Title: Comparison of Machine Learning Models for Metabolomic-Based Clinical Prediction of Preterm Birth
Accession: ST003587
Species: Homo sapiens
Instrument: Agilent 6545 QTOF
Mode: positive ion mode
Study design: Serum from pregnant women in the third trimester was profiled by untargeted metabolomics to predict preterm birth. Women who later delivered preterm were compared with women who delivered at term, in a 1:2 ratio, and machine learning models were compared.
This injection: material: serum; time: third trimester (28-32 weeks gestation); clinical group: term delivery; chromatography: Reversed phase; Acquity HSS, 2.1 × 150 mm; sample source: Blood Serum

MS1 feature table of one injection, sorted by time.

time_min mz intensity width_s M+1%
14.58 567.222 7.1e2 4 -
14.59 637.157 7.8e2 7 -
14.59 663.170 5.5e2 9 -
14.59 643.186 1.2e3 14 -
14.60 321.098 5.8e2 7 -
14.61 641.189 3.4e3 8 33
14.67 620.492 6.0e2 6 -
14.68 338.341 3.9e3 6 23
14.69 619.489 1.4e3 6 -
14.72 84.946 1.5e3 12 -
14.73 70.495 6.1e2 9 -
14.74 91.008 2.1e3 9 -
14.74 101.964 2.0e3 16 -
14.74 92.006 1.2e3 10 -
14.74 102.954 7.8e2 12 -
14.74 57.934 9.4e2 12 -
14.74 244.885 8.0e2 11 -
14.74 285.911 6.3e2 11 -
14.75 141.983 1.7e3 14 -
14.75 92.503 1.7e3 9 -
14.75 142.991 1.6e3 14 -
14.75 111.020 1.5e3 14 -
14.75 188.978 1.2e3 14 -
14.75 117.959 1.1e3 13 -
14.75 205.968 6.3e2 14 -
14.75 86.941 6.2e2 12 -
14.75 114.956 4.2e3 13 -
14.75 160.949 3.7e3 11 -
14.75 115.964 3.2e3 12 -
14.75 126.967 2.9e3 13 12
14.75 138.980 1.4e3 9 -
14.75 78.999 1.3e3 8 -
14.75 71.990 8.2e2 8 -
14.75 125.972 7.3e2 12 -
14.76 85.941 3.2e3 13 -
14.76 124.964 2.9e3 8 -
14.76 245.879 1.9e3 13 21
14.76 116.952 1.6e3 13 -
14.76 74.938 6.2e2 7 -
14.77 284.910 3.6e3 13 -
14.77 162.945 1.3e3 12 -
14.77 112.018 7.9e2 10 -
14.77 113.947 6.4e2 15 -
14.77 97.953 5.7e2 8 -
14.77 87.936 1.3e3 11 -
14.77 128.963 1.1e3 12 -
14.78 147.952 6.3e2 16 -
14.78 286.906 1.4e3 12 -
14.78 75.945 7.8e2 11 -
14.78 202.978 6.1e2 12 -
14.81 100.076 7.0e2 12 -
14.82 281.247 2.3e3 9 20
14.83 317.268 9.5e2 10 -
14.84 299.257 5.7e2 10 -
14.89 614.533 6.2e2 11 -
14.90 620.493 5.8e2 13 -
14.92 619.489 1.4e3 11 -
14.93 653.427 1.9e3 13 37
